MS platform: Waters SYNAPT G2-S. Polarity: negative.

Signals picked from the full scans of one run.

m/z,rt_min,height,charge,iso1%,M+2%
117.929,8.75,1.8e3,-,-,-
797.369,8.75,9.4e2,-,-,-
810.562,8.75,7.2e2,-,-,-
817.577,8.75,6.8e2,-,-,-
745.550,8.75,5.8e2,-,-,-
847.526,8.75,5.2e2,-,-,-
481.313,8.75,5.0e2,-,-,-
849.440,8.75,5.0e2,-,-,-
819.500,8.75,4.7e2,-,-,-
319.194,8.77,1.1e3,-,-,-
752.551,8.77,6.7e2,-,-,-
524.300,8.79,2.3e3,1,36,-
771.636,8.79,1.8e3,-,-,-
645.341,8.79,1.6e3,-,-,-
855.443,8.79,1.6e3,-,-,-
685.319,8.79,1.2e3,-,-,-
407.141,8.79,1.1e3,-,-,-
689.291,8.79,9.4e2,-,-,-
1063.841,8.79,7.5e2,1,81,-
1062.772,8.82,3.5e3,1,67,-
699.335,8.82,2.4e3,-,-,-
623.258,8.82,2.3e3,-,-,-
1034.741,8.82,1.8e3,1,49,-
362.162,8.82,1.7e3,-,-,-
800.449,8.82,1.7e3,-,-,-
389.197,8.82,1.6e3,-,-,-
778.465,8.82,1.2e3,-,-,-
1088.790,8.82,9.0e2,-,-,-
798.654,8.82,5.4e2,-,-,-
999.512,8.82,4.9e2,-,-,-
887.553,8.82,4.4e2,-,-,-
735.349,8.83,3.2e3,-,-,-
588.330,8.83,2.1e3,-,-,-
335.142,8.83,1.2e3,-,-,-
741.344,8.83,1.2e3,-,-,-
824.451,8.83,1.1e3,-,-,-
401.192,8.83,1.0e3,-,-,-
549.134,8.83,9.6e2,-,-,-
657.324,8.83,9.6e2,-,-,-
910.549,8.83,9.1e2,-,-,-
1008.728,8.83,8.9e2,-,-,-
804.477,8.83,5.5e2,-,-,-
1058.741,8.83,5.5e2,-,-,-
751.539,8.85,1.8e3,-,-,-
481.145,8.85,1.3e3,-,-,-
413.158,8.85,1.3e3,-,-,-
1060.756,8.85,1.1e3,1,72,-
890.460,8.85,8.0e2,-,-,-
802.462,8.85,7.0e2,-,-,-
829.399,8.85,6.2e2,-,-,-
438.269,8.85,5.6e2,-,-,-
647.378,8.87,2.3e3,1,40,-
711.334,8.87,1.9e3,-,-,-
289.121,8.87,1.7e3,-,-,-
552.271,8.87,1.6e3,-,-,-
528.273,8.88,2.3e3,-,-,-
566.286,8.88,1.8e3,-,-,-
590.344,8.88,1.0e3,-,-,-
655.197,8.88,9.7e2,-,-,-
798.529,8.88,8.2e2,-,-,-
849.471,8.88,6.9e2,-,-,-
542.287,8.90,2.9e3,-,-,-
315.196,8.90,2.7e3,-,-,-
335.222,8.90,2.0e3,-,-,-
904.591,8.90,6.8e2,-,-,-
475.261,8.92,3.2e3,-,-,-
432.221,8.92,3.1e3,-,-,-
655.308,8.92,2.7e3,1,47,-
673.319,8.92,1.7e3,-,-,-
763.346,8.92,7.8e2,-,-,-
277.162,8.92,7.4e2,-,-,-
593.269,8.92,6.4e2,-,-,-
466.307,8.94,2.4e3,-,-,-
775.594,8.94,1.9e3,-,-,-
575.258,8.94,1.6e3,-,-,-
871.457,8.94,1.5e3,-,-,-
715.573,8.94,1.2e3,-,-,-
323.170,8.94,1.2e3,-,-,-
928.530,8.94,1.1e3,-,-,-
399.187,8.94,1.0e3,-,-,-
711.205,8.94,7.9e2,-,-,-
114.934,8.94,7.7e2,-,-,-
712.338,8.94,6.5e2,-,-,-
475.196,8.95,3.7e3,-,-,-
379.155,8.95,3.6e3,-,-,-
192.083,8.95,3.4e3,2,27,-
178.067,8.95,3.2e3,-,-,-
744.546,8.95,3.1e3,1,23,-
590.248,8.95,2.9e3,-,-,-
765.573,8.95,2.7e3,-,-,-
289.184,8.95,2.6e3,-,-,-
765.525,8.95,2.6e3,-,-,-
751.544,8.95,2.6e3,-,-,-
611.341,8.95,2.4e3,-,-,-
687.336,8.95,2.1e3,1,41,-
183.012,8.95,2.1e3,-,-,-
199.091,8.95,2.0e3,-,-,-
479.319,8.95,1.6e3,-,-,-
665.306,8.95,1.6e3,-,-,-
492.345,8.95,1.5e3,-,-,-
671.213,8.95,1.4e3,-,-,-
79.958,8.95,1.3e3,-,-,-
564.329,8.95,1.3e3,-,-,-
736.352,8.95,1.3e3,-,-,-
692.617,8.95,1.3e3,-,-,-
832.509,8.95,1.2e3,-,-,-
814.499,8.95,1.2e3,-,-,-
815.501,8.95,1.2e3,-,-,-
467.319,8.95,1.2e3,-,-,-
904.525,8.95,1.1e3,-,-,-
277.733,8.95,1.1e3,-,-,-
723.513,8.95,1.0e3,-,-,-
329.247,8.95,1.0e3,-,-,-
831.499,8.95,9.8e2,-,-,-
830.493,8.95,8.5e2,-,-,-
848.529,8.95,7.6e2,-,-,-
544.303,8.95,7.4e2,-,-,-
820.561,8.95,7.0e2,-,-,-
818.528,8.95,6.2e2,-,-,-
459.230,8.97,2.1e3,-,-,-
901.507,8.97,1.2e3,-,-,-
566.248,8.97,1.2e3,-,-,-
925.500,8.97,1.1e3,-,-,-
407.153,8.97,9.7e2,-,-,-
866.460,8.97,8.6e2,-,-,-
836.530,8.97,7.5e2,-,-,-
1042.709,8.97,7.4e2,-,-,-
625.205,8.97,5.9e2,-,-,-
857.673,9.00,2.6e3,1,54,-
833.605,9.00,1.7e3,-,-,-
451.086,9.00,1.1e3,-,-,-
873.538,9.00,8.6e2,-,-,-
797.586,9.00,7.7e2,-,-,-
779.360,9.02,2.0e3,1,47,-
827.560,9.02,1.8e3,-,-,-
794.413,9.02,7.1e2,-,-,-
878.587,9.03,2.6e3,1,57,-
854.586,9.03,2.0e3,-,-,-
903.521,9.03,2.0e3,-,-,-
776.598,9.03,1.1e3,-,-,-
816.506,9.03,9.0e2,-,-,-
805.479,9.03,5.8e2,-,-,-
852.572,9.05,3.2e3,1,47,-
647.318,9.05,3.1e3,1,32,-
533.288,9.05,2.8e3,1,33,-
359.223,9.05,2.2e3,-,-,-
705.553,9.05,1.7e3,-,-,-
393.295,9.05,1.4e3,-,-,-
927.517,9.05,9.7e2,-,-,-
733.549,9.05,6.2e2,-,-,-
826.556,9.07,3.6e3,-,-,-
481.236,9.07,2.9e3,-,-,-
248.080,9.07,2.2e3,2,32,-
875.485,9.07,1.8e3,-,-,-
793.376,9.07,1.8e3,-,-,-
951.518,9.07,1.6e3,-,-,-
681.324,9.07,1.5e3,-,-,-
467.317,9.07,1.3e3,-,-,-
612.332,9.07,8.9e2,-,-,-
552.308,9.07,7.5e2,-,-,-
775.381,9.08,2.8e3,1,51,-
723.335,9.08,2.2e3,-,-,-
867.457,9.08,1.2e3,-,-,-
751.529,9.08,1.1e3,-,-,-
869.429,9.08,9.5e2,-,-,-
899.489,9.08,7.7e2,-,-,-
305.249,9.08,7.7e2,-,-,-
885.427,9.08,7.2e2,-,-,-
850.556,9.10,2.6e3,-,-,-
796.582,9.10,1.6e3,-,-,-
900.501,9.10,1.5e3,-,-,-
803.374,9.10,1.4e3,-,-,-
457.235,9.10,1.1e3,-,-,-
451.318,9.10,9.4e2,-,-,-
915.433,9.10,9.1e2,-,-,-
855.591,9.10,8.9e2,-,-,-
850.471,9.10,7.4e2,-,-,-
848.450,9.10,6.6e2,-,-,-
304.235,9.10,6.3e2,-,-,-
323.189,9.12,3.7e3,-,-,-
899.437,9.12,1.8e3,-,-,-
846.433,9.12,1.3e3,-,-,-
623.316,9.12,1.0e3,-,-,-
913.416,9.12,9.9e2,-,-,-
897.479,9.12,9.7e2,-,-,-
455.187,9.12,9.3e2,-,-,-
961.467,9.12,8.0e2,-,-,-
667.306,9.12,7.2e2,-,-,-
801.401,9.14,2.8e3,1,41,-
874.487,9.14,2.0e3,-,-,-
778.560,9.14,1.3e3,-,-,-
818.565,9.14,1.2e3,-,-,-
837.504,9.14,8.3e2,-,-,-
868.454,9.14,8.2e2,-,-,-
887.551,9.14,7.5e2,-,-,-
640.196,9.14,6.4e2,-,-,-
879.413,9.15,1.8e3,-,-,-
857.392,9.15,1.7e3,-,-,-
859.407,9.15,1.5e3,-,-,-
981.508,9.15,1.2e3,-,-,-
